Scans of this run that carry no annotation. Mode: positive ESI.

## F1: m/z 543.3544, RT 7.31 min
> 86.0983 | 6
> 104.1079 | 45
> 141.0195 | 3
> 146.9826 | 27
> 177.1125 | 6
> 184.0733 | 54
> 192.0162 | 3
> 240.0967 | 3
> 299.0621 | 4
> 337.2080 | 3
> 337.2704 | 3
> 340.2964 | 3
> 341.3084 | 22
> 443.2752 | 3
> 483.2547 | 4
> 485.2555 | 3
> 487.2813 | 100
> 488.2789 | 9
> 506.2914 | 4

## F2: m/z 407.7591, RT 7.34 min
> 86.0974 | 21
> 98.9841 | 11
> 104.1108 | 6
> 109.1043 | 6
> 122.9701 | 5
> 125.0004 | 14
> 140.9831 | 12
> 148.9900 | 5
> 150.9840 | 6
> 157.0188 | 5
> 163.0168 | 25
> 169.0182 | 7
> 170.9960 | 7
> 171.0268 | 8
> 174.9912 | 16
> 176.9897 | 10
> 181.0245 | 14
> 184.0740 | 100
> 185.0055 | 6
> 186.9930 | 6
> 189.0054 | 21
> 191.0071 | 7
> 198.9655 | 7
> 203.0209 | 10
> 215.0194 | 10
> 216.9807 | 11
> 217.0291 | 5
> 240.1009 | 7
> 253.0919 | 6
> 262.2547 | 8
> 264.2701 | 21
> 331.1285 | 5
> 334.1746 | 21
> 335.1687 | 21
> 337.1718 | 5
> 343.1919 | 5

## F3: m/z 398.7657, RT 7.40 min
> 86.0974 | 8
> 107.0870 | 2
> 110.9748 | 2
> 125.0014 | 9
> 126.0079 | 2
> 146.9983 | 4
> 162.9676 | 2
> 163.0173 | 17
> 164.0229 | 3
> 165.0028 | 3
> 166.0622 | 3
> 181.0302 | 2
> 184.0756 | 15
> 189.0493 | 3
> 198.9699 | 2
> 216.9828 | 3
> 224.1049 | 2
> 240.0302 | 2
> 245.1040 | 3
> 250.2564 | 3
> 295.1958 | 4
> 311.2983 | 5
> 312.2711 | 2
> 313.2084 | 5
> 314.2171 | 2
> 319.1938 | 23
> 320.1961 | 4
> 331.2180 | 17
> 332.2281 | 3
> 335.2156 | 3
> 337.2058 | 100
> 338.2110 | 24
> 339.2155 | 8
> 355.2153 | 7
> 356.2306 | 3
> 360.2298 | 3

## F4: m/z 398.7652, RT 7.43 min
> 86.0953 | 7
> 105.0738 | 2
> 110.9784 | 5
> 124.9992 | 11
> 133.9658 | 2
> 145.1042 | 2
> 151.0148 | 2
> 162.9479 | 3
> 163.0160 | 21
> 166.0627 | 3
> 181.0266 | 4
> 184.0725 | 24
> 185.0815 | 2
> 203.0694 | 2
> 216.9778 | 10
> 217.0759 | 2
> 224.1074 | 3
> 250.2483 | 2
> 257.1076 | 3
> 283.2706 | 2
> 311.2968 | 7
> 312.2996 | 2
> 313.1783 | 2
> 313.2107 | 6
> 319.1458 | 2
> 319.1964 | 29
> 320.1998 | 7
> 321.2108 | 3
> 331.2215 | 26
> 332.2199 | 4
> 335.2083 | 2
> 337.2060 | 100
> 338.2089 | 20
> 339.2214 | 5
> 355.2198 | 10
> 356.2285 | 2

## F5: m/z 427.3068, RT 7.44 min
> 163.0208 | 8
> 184.0718 | 19
> 185.0726 | 6
> 203.0145 | 5
> 211.0294 | 5
> 216.9784 | 13
> 235.1406 | 5
> 319.1927 | 6
> 335.1710 | 5
> 337.2047 | 25
> 338.2062 | 10
> 427.3070 | 100

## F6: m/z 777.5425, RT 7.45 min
> 86.0972 | 8
> 95.0855 | 3
> 123.1000 | 2
> 129.0904 | 5
> 133.0870 | 5
> 146.9824 | 100
> 147.1001 | 4
> 157.1214 | 3
> 161.1132 | 2
> 163.0142 | 2
> 173.1195 | 3
> 184.0737 | 83
> 185.0735 | 4
> 186.0770 | 3
> 191.1265 | 5
> 235.1551 | 2
> 239.2393 | 6
> 263.2381 | 3
> 359.2064 | 2
> 419.2592 | 2
> 427.3084 | 3
> 465.2406 | 6
> 478.3297 | 17
> 479.3211 | 2
> 502.2591 | 3
> 502.3342 | 20
> 503.3288 | 6
> 504.3402 | 2
> 575.4190 | 4
> 575.5085 | 47
> 576.5129 | 14
> 577.5211 | 3
> 597.4883 | 67
> 598.4918 | 17
> 721.4832 | 56
> 722.4854 | 12

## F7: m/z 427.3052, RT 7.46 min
> 86.0996 | 6
> 121.1085 | 6
> 130.9942 | 5
> 147.1225 | 5
> 163.0199 | 16
> 181.0315 | 7
> 185.0134 | 6
> 189.0062 | 7
> 198.9647 | 5
> 216.9760 | 6
> 217.0413 | 6
> 234.9482 | 5
> 239.0589 | 8
> 337.2061 | 19
> 338.2064 | 6
> 343.1909 | 6
> 427.3045 | 100

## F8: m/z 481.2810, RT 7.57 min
> 98.9800 | 5
> 184.0823 | 10
> 223.0655 | 17
> 225.0488 | 38
> 226.0430 | 9
> 227.0453 | 12
> 281.0531 | 5
> 284.1764 | 5
> 285.0113 | 8
> 299.0619 | 39
> 300.0393 | 6
> 300.0660 | 21
> 301.0628 | 6
> 302.0601 | 5
> 358.2867 | 5
> 425.2240 | 7
> 478.3326 | 5
> 479.2253 | 7
> 479.2733 | 20
> 479.3737 | 5
> 481.2811 | 100

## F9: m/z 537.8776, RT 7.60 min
> 86.0861 | 3
> 95.0841 | 3
> 104.1062 | 13
> 107.0870 | 3
> 109.1059 | 3
> 125.0001 | 10
> 133.0851 | 4
> 163.0139 | 6
> 184.0377 | 6
> 184.0736 | 100
> 185.0746 | 9
> 186.0753 | 4
> 216.9788 | 5
> 258.0367 | 4
> 258.1143 | 3
> 319.1953 | 19
> 320.1983 | 4
> 331.2090 | 10
> 334.1662 | 3
> 337.2056 | 32
> 338.2102 | 12
> 339.2203 | 4
> 355.2186 | 9
> 355.3203 | 3
> 363.1729 | 4
> 419.2573 | 5
> 478.3331 | 26
> 479.3437 | 8
> 502.3281 | 8
> 520.3648 | 3

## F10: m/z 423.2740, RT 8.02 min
> 105.0763 | 4
> 124.9993 | 8
> 157.0182 | 4
> 163.0157 | 7
> 168.0616 | 3
> 179.0076 | 4
> 182.0579 | 3
> 183.0000 | 4
> 184.0740 | 29
> 189.0056 | 5
> 190.0220 | 4
> 197.0814 | 6
> 198.0872 | 4
> 199.0338 | 3
> 201.0073 | 5
> 265.0955 | 4
> 423.2759 | 100

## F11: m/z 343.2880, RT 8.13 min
> 86.0999 | 4
> 98.9886 | 3
> 105.0716 | 3
> 124.9989 | 24
> 163.0401 | 2
> 184.0751 | 100
> 185.0753 | 4
> 256.2740 | 2
> 262.2592 | 3
> 264.2690 | 49
> 265.2747 | 10
> 341.2769 | 2

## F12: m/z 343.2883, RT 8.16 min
> 82.0616 | 3
> 86.0981 | 8
> 95.0717 | 5
> 96.0798 | 5
> 98.9865 | 3
> 125.0012 | 28
> 181.0196 | 3
> 184.0734 | 100
> 185.0746 | 9
> 256.2644 | 4
> 264.2693 | 64
> 265.2773 | 11

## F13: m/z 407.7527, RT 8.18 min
> 98.9842 | 6
> 105.0356 | 4
> 125.0002 | 11
> 131.0019 | 4
> 143.0016 | 10
> 153.0226 | 12
> 156.0033 | 5
> 157.0191 | 5
> 163.0187 | 13
> 164.0174 | 7
> 174.9892 | 6
> 176.9901 | 4
> 181.0305 | 8
> 181.0573 | 6
> 184.0733 | 100
> 184.9931 | 7
> 185.0363 | 4
> 185.0766 | 13
> 189.0074 | 15
> 189.9931 | 4
> 199.0285 | 9
> 201.0190 | 5
> 203.0272 | 9
> 213.0025 | 5
> 215.0235 | 6
> 225.0564 | 4
> 262.2548 | 16
> 264.2706 | 28
> 265.2686 | 12
> 266.2766 | 5
> 334.1685 | 12
> 335.1401 | 7
> 335.1690 | 9
> 352.1830 | 5

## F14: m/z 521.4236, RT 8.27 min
> 101.0577 | 6
> 102.0917 | 5
> 104.1052 | 13
> 105.0686 | 6
> 112.0469 | 4
> 119.0817 | 5
> 121.1005 | 10
> 124.9966 | 7
> 133.1011 | 8
> 135.1197 | 7
> 137.1320 | 7
> 147.1149 | 8
> 149.1323 | 7
> 161.1343 | 5
> 163.1473 | 5
> 167.0703 | 22
> 168.0728 | 5
> 175.1499 | 7
> 177.1718 | 4
> 184.0732 | 100
> 187.1540 | 4
> 189.1625 | 6
> 191.1772 | 5
> 195.0614 | 8
> 216.9817 | 5
> 223.1327 | 7
> 235.1756 | 5
> 241.0708 | 7
> 245.2312 | 6
> 251.1241 | 8
> 273.1793 | 5
> 391.3639 | 6
> 465.2423 | 8
> 467.4060 | 5
> 468.3924 | 6
> 503.4290 | 5

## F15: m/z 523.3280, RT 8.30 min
> 125.0034 | 1
> 145.1008 | 1
> 167.0688 | 1
> 177.0969 | 1
> 184.0731 | 14
> 185.0787 | 1
> 223.1360 | 1
> 393.1939 | 1
> 411.1921 | 1
> 465.2498 | 2
> 466.2418 | 1
> 467.2651 | 5
> 468.2674 | 1
> 521.3096 | 14
> 523.3259 | 100

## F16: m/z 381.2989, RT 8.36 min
> 130.9961 | 15
> 132.9931 | 10
> 142.9997 | 26
> 145.0128 | 10
> 148.9969 | 11
> 149.0145 | 12
> 151.0077 | 15
> 153.0219 | 21
> 155.0134 | 10
> 157.0133 | 20
> 158.9910 | 14
> 161.0081 | 12
> 167.0360 | 11
> 169.0334 | 13
> 169.0483 | 11
> 170.9946 | 20
> 172.9936 | 11
> 174.9884 | 60
> 176.9851 | 23
> 181.0500 | 32
> 183.0355 | 14
> 184.0711 | 36
> 185.0102 | 71
> 185.0420 | 12
> 186.0156 | 10
> 187.0073 | 31
> 189.0037 | 100
> 190.9981 | 17
> 195.0658 | 19
> 199.0273 | 47
> 203.0196 | 48
> 205.0176 | 14
> 211.0819 | 14
> 217.0393 | 13
> 255.0780 | 11
> 337.1636 | 16

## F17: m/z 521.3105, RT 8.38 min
> 104.1056 | 5
> 109.0689 | 2
> 124.9997 | 4
> 151.0732 | 5
> 167.0703 | 4
> 169.0505 | 3
> 179.0658 | 3
> 184.0356 | 3
> 184.0741 | 100
> 185.0708 | 2
> 191.1824 | 2
> 192.1743 | 3
> 195.0377 | 2
> 195.0674 | 7
> 196.0398 | 2
> 196.0696 | 3
> 210.0405 | 3
> 213.0730 | 4
> 223.0606 | 6
> 241.0737 | 7
> 242.0775 | 3
> 256.0056 | 5
> 260.0165 | 2
> 260.2449 | 2
> 264.2684 | 3
> 274.0003 | 3
> 302.1471 | 2
> 391.1806 | 2
> 447.2271 | 2
> 460.2057 | 2
> 465.2517 | 11
> 466.2492 | 2
> 467.2628 | 4
> 468.2659 | 2
> 519.4001 | 3
> 521.3099 | 40

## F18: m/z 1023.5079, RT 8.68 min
> 133.0790 | 6
> 147.0467 | 26
> 149.0409 | 6
> 165.0616 | 5
> 184.0768 | 19
> 185.0740 | 6
> 191.0764 | 18
> 247.0155 | 5
> 262.2543 | 6
> 299.0482 | 5
> 321.1615 | 4
> 464.9359 | 5
> 502.3309 | 5
> 506.3610 | 5
> 1023.5065 | 100

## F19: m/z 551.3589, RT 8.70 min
> 165.0916 | 13
> 184.0740 | 3
> 216.9744 | 2
> 495.2877 | 6
> 496.3024 | 2
> 531.3488 | 2
> 537.4036 | 2
> 549.3008 | 5
> 549.3394 | 9
> 551.3589 | 100

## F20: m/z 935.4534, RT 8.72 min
> 77.0039 | 2
> 101.9487 | 2
> 117.0974 | 2
> 133.0845 | 7
> 145.0693 | 3
> 147.0473 | 18
> 148.0513 | 3
> 149.0423 | 2
> 165.0618 | 2
> 184.0778 | 3
> 185.0669 | 2
> 189.0873 | 2
> 191.0746 | 11
> 195.0517 | 2
> 196.0484 | 2
> 221.1393 | 2
> 235.0995 | 3
> 269.0636 | 2
> 299.0591 | 2
> 305.9875 | 6
> 306.9829 | 2
> 325.0047 | 2
> 369.1273 | 2
> 481.2577 | 3
> 502.3318 | 2
> 935.4614 | 100

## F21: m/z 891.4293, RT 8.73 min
> 103.0151 | 1
> 125.0017 | 1
> 133.0849 | 1
> 145.0703 | 7
> 147.0478 | 12
> 148.0495 | 4
> 149.0416 | 2
> 161.1175 | 1
> 165.0638 | 2
> 175.1416 | 1
> 177.0418 | 1
> 177.1131 | 3
> 184.0750 | 9
> 188.1004 | 1
> 189.0927 | 3
> 190.0960 | 1
> 191.0740 | 8
> 192.0792 | 2
> 193.0766 | 1
> 195.0542 | 2
> 221.0733 | 1
> 225.0346 | 1
> 235.0990 | 2
> 249.9609 | 1
> 283.0541 | 1
> 284.0024 | 2
> 299.0660 | 2
> 305.9837 | 2
> 502.3258 | 1
> 541.2978 | 1
> 569.3174 | 1
> 577.2107 | 1
> 628.5746 | 2
> 888.5193 | 1
> 889.4818 | 1
> 891.4279 | 100

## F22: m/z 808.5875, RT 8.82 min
> 86.0965 | 2
> 124.9992 | 1
> 146.9819 | 37
> 164.9924 | 1
> 184.0736 | 100
> 185.0763 | 5
> 465.2411 | 2
> 600.5134 | 2
> 601.5206 | 3
> 603.5370 | 9
> 604.5415 | 4
> 605.5475 | 1
> 621.4879 | 3
> 622.4921 | 9
> 623.4998 | 6
> 624.5059 | 3
> 625.5186 | 21
> 626.5238 | 9
> 627.5292 | 3
> 745.4796 | 2
> 746.4841 | 5
> 747.4954 | 6
> 748.4976 | 2
> 749.5138 | 16
> 750.5156 | 8
> 751.5196 | 2
> 805.5609 | 5
> 806.5694 | 7
> 808.5870 | 22

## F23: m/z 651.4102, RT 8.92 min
> 184.0203 | 1
> 184.0722 | 19
> 185.0137 | 1
> 185.0765 | 2
> 186.0753 | 1
> 264.2730 | 1
> 279.1478 | 1
> 299.0610 | 1
> 307.1490 | 1
> 371.1618 | 1
> 373.1682 | 1
> 389.1879 | 1
> 521.2812 | 1
> 522.2833 | 2
> 593.3321 | 2
> 595.3444 | 6
> 596.3586 | 3
> 635.4191 | 1
> 649.3945 | 20
> 649.5073 | 1
> 651.4120 | 100

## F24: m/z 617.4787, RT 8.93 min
> 135.1199 | 6
> 138.0552 | 11
> 168.0638 | 5
> 184.0698 | 8
> 239.0925 | 5
> 264.2659 | 12
> 337.2382 | 24
> 338.2373 | 12
> 339.2540 | 21
> 456.0002 | 5
> 476.0013 | 10
> 540.0107 | 10
> 615.4682 | 6
> 615.5833 | 5
> 617.4784 | 100

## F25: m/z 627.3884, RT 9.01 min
> 184.0761 | 3
> 221.0706 | 3
> 263.1339 | 2
> 371.9652 | 2
> 571.3247 | 7
> 624.0342 | 14
> 625.0587 | 4
> 625.3732 | 9
> 627.3899 | 100

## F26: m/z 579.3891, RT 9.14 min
> 95.0875 | 2
> 104.1090 | 3
> 121.1034 | 2
> 125.0945 | 3
> 137.1298 | 2
> 173.1328 | 4
> 184.0677 | 4
> 211.1492 | 2
> 235.1738 | 2
> 347.1820 | 2
> 391.3578 | 3
> 465.2483 | 16
> 466.2578 | 4
> 467.2654 | 14
> 468.2636 | 4
> 523.3339 | 3
> 559.4736 | 4
> 577.3726 | 37
> 579.3901 | 100

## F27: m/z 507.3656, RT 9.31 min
> 452.3080 | 4
> 505.3528 | 13
> 507.3669 | 100

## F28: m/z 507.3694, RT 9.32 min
> 505.3584 | 19
> 507.3656 | 100

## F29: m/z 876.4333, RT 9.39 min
> 89.0590 | 3
> 133.0855 | 8
> 144.0780 | 3
> 145.0698 | 10
> 147.0487 | 36
> 148.0487 | 4
> 165.0578 | 6
> 166.0897 | 6
> 175.0986 | 4
> 177.1127 | 8
> 184.0738 | 100
> 188.1091 | 3
> 189.0960 | 10
> 191.0720 | 20
> 195.0463 | 5
> 221.0823 | 3
> 221.1405 | 4
> 225.0446 | 6
> 235.1043 | 5
> 261.1215 | 3
> 268.0070 | 3
> 277.1490 | 3
> 283.1788 | 4
> 284.0020 | 5
> 299.0590 | 10
> 305.9824 | 13
> 391.1929 | 4
> 437.2481 | 4
> 569.3207 | 6
> 657.3703 | 5
> 701.4015 | 5
> 745.4144 | 4
> 759.3955 | 4
> 833.4213 | 4
> 834.4870 | 3
> 876.4314 | 18

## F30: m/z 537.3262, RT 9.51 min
> 147.1131 | 8
> 251.0453 | 4
> 253.0437 | 78
> 254.0443 | 15
> 264.2751 | 8
> 271.0552 | 13
> 281.2974 | 6
> 282.2321 | 8
> 282.2793 | 49
> 283.2796 | 12
> 299.2980 | 5
> 309.1057 | 100
> 310.1085 | 16
> 311.2802 | 4
> 363.1777 | 4
> 365.1709 | 78
> 366.1690 | 31
> 383.1881 | 3
> 421.2302 | 17
> 499.2760 | 24
> 500.2761 | 4

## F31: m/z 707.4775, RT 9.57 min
> 77.0046 | 1
> 86.0932 | 2
> 133.0809 | 1
> 145.0705 | 1
> 147.0514 | 2
> 184.0742 | 94
> 185.0780 | 10
> 186.0815 | 4
> 215.1095 | 1
> 299.0610 | 3
> 300.0542 | 2
> 301.0626 | 1
> 447.2719 | 1
> 521.2081 | 2
> 521.2664 | 3
> 539.2883 | 1
> 577.3120 | 2
> 595.3459 | 11
> 596.3488 | 4
> 651.4082 | 4
> 652.4060 | 2
> 705.4604 | 11
> 707.4743 | 100

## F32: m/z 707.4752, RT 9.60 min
> 89.0552 | 1
> 124.9969 | 2
> 133.0884 | 1
> 184.0736 | 100
> 185.0760 | 15
> 186.0779 | 2
> 228.2295 | 1
> 357.0784 | 1
> 593.3200 | 1
> 595.3514 | 4
> 651.3999 | 3
> 652.4296 | 3
> 705.3211 | 1
> 705.4541 | 11
> 707.4746 | 41

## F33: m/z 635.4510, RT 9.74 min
> 158.1558 | 3
> 238.2489 | 2
> 250.2547 | 13
> 264.2698 | 4
> 268.2656 | 5
> 268.3013 | 6
> 341.1837 | 3
> 577.3884 | 3
> 579.3896 | 9
> 616.6359 | 3
> 633.4345 | 18
> 635.4510 | 100

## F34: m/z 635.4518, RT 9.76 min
> 183.0694 | 2
> 250.2543 | 6
> 251.2354 | 2
> 264.2723 | 7
> 268.2976 | 3
> 521.3101 | 3
> 523.3212 | 3
> 579.3818 | 4
> 580.3987 | 3
> 597.4470 | 3
> 633.4338 | 13
> 635.4517 | 100

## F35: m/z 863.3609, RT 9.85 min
> 86.0976 | 2
> 133.0808 | 3
> 145.0672 | 5
> 147.0473 | 18
> 148.0463 | 3
> 149.0465 | 3
> 159.1008 | 2
> 165.0591 | 3
> 167.0573 | 5
> 169.0327 | 3
> 171.0257 | 2
> 177.1123 | 7
> 184.0722 | 7
> 185.0762 | 2
> 189.0927 | 6
> 191.0720 | 7
> 195.0482 | 3
> 225.0372 | 2
> 226.0520 | 3
> 235.0972 | 4
> 239.1017 | 2
> 264.2695 | 3
> 285.0022 | 2
> 299.0654 | 4
> 313.2746 | 2
> 355.0709 | 3
> 357.0667 | 3
> 409.2191 | 2
> 569.3140 | 2
> 603.5419 | 3
> 621.4795 | 3
> 806.5848 | 3
> 863.3635 | 100

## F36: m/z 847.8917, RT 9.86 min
> 115.0778 | 10
> 117.0344 | 6
> 121.0271 | 5
> 133.0841 | 12
> 145.0697 | 10
> 147.0471 | 69
> 148.0448 | 10
> 151.0492 | 8
> 166.0889 | 10
> 167.0056 | 6
> 167.0556 | 10
> 177.1158 | 9
> 184.0729 | 91
> 189.0979 | 13
> 191.0759 | 19
> 193.0701 | 7
> 195.0531 | 7
> 225.0370 | 11
> 239.0976 | 10
> 240.0722 | 6
> 253.0581 | 7
> 279.1287 | 7
> 283.1906 | 11
> 285.0140 | 6
> 299.0604 | 11
> 300.0624 | 13
> 355.0764 | 6
> 359.0291 | 6
> 525.3024 | 8
> 569.3268 | 7
> 745.3583 | 6
> 780.5316 | 8
> 844.6193 | 7
> 847.8915 | 100

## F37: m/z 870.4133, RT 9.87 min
> 89.0613 | 18
> 117.0938 | 8
> 133.0881 | 19
> 145.0653 | 14
> 146.9788 | 10
> 147.0461 | 71
> 148.0542 | 9
> 165.0586 | 8
> 166.0897 | 16
> 167.0561 | 8
> 177.1097 | 20
> 184.0736 | 14
> 189.0924 | 15
> 191.0692 | 23
> 192.0708 | 9
> 199.1368 | 8
> 225.0407 | 11
> 235.0977 | 11
> 239.0929 | 22
> 241.0946 | 8
> 251.0710 | 9
> 279.1292 | 7
> 283.1742 | 19
> 299.0609 | 18
> 300.0542 | 10
> 305.9600 | 7
> 306.9837 | 7
> 355.0674 | 14
> 549.2805 | 7
> 613.3391 | 9
> 657.3682 | 16
> 745.4126 | 8
> 867.3298 | 7
> 867.3851 | 7
> 868.3814 | 7
> 870.4041 | 100

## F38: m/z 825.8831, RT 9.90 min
> 89.0557 | 4
> 115.0757 | 6
> 133.0874 | 8
> 145.0657 | 7
> 147.0482 | 39
> 148.0502 | 5
> 149.0511 | 6
> 166.0918 | 8
> 167.0553 | 3
> 175.1000 | 4
> 177.1138 | 5
> 184.0726 | 100
> 185.0733 | 5
> 188.0988 | 7
> 189.0966 | 7
> 191.0715 | 12
> 192.0751 | 3
> 195.0484 | 9
> 221.1342 | 4
> 225.0414 | 6
> 226.0441 | 5
> 235.0999 | 4
> 239.0983 | 5
> 249.0782 | 3
> 281.0583 | 4
> 299.0590 | 6
> 305.9788 | 5
> 355.0766 | 4
> 419.2170 | 3
> 429.0888 | 5
> 481.2517 | 5
> 569.3240 | 4
> 657.3748 | 4
> 767.4788 | 6
> 822.3495 | 3
> 825.8863 | 45

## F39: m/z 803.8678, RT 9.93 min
> 77.0032 | 4
> 89.0534 | 3
> 124.9980 | 3
> 145.0674 | 5
> 146.9823 | 24
> 147.0470 | 18
> 149.0472 | 3
> 165.0902 | 3
> 177.1079 | 5
> 183.9924 | 4
> 184.0261 | 4
> 184.0737 | 100
> 185.0824 | 8
> 189.0945 | 9
> 191.0672 | 6
> 195.0520 | 4
> 221.1368 | 3
> 225.0426 | 4
> 249.0714 | 3
> 284.0136 | 4
> 311.2043 | 3
> 481.2668 | 5
> 489.2227 | 4
> 569.3052 | 3
> 601.5223 | 7
> 613.3353 | 3
> 621.4775 | 4
> 623.5032 | 16
> 624.5032 | 4
> 625.5105 | 3
> 627.3306 | 3
> 745.4743 | 3
> 747.5111 | 10
> 803.8676 | 21

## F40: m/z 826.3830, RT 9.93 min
> 133.0878 | 6
> 144.0740 | 11
> 145.0677 | 21
> 147.0493 | 34
> 165.0570 | 4
> 166.1039 | 5
> 177.1113 | 17
> 184.0755 | 100
> 185.0778 | 12
> 188.0855 | 4
> 189.0961 | 7
> 191.0686 | 5
> 191.0871 | 5
> 195.0526 | 7
> 225.0449 | 10
> 239.0985 | 5
> 251.0464 | 6
> 299.0615 | 4
> 299.8131 | 5
> 300.0632 | 5
> 355.0607 | 6
> 377.1581 | 6
> 429.2703 | 4
> 507.2762 | 4
> 569.3323 | 6
> 595.3358 | 4
> 657.3502 | 7
> 775.3583 | 5
> 777.3729 | 4
> 819.4106 | 4
> 823.5434 | 5
> 826.3782 | 59

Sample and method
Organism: Homo sapiens
Instrument: maXis
Material: plasma
Study: S aureus infection biomarkers
Keywords: GNPS, Metabolomics, plasma, human
Repository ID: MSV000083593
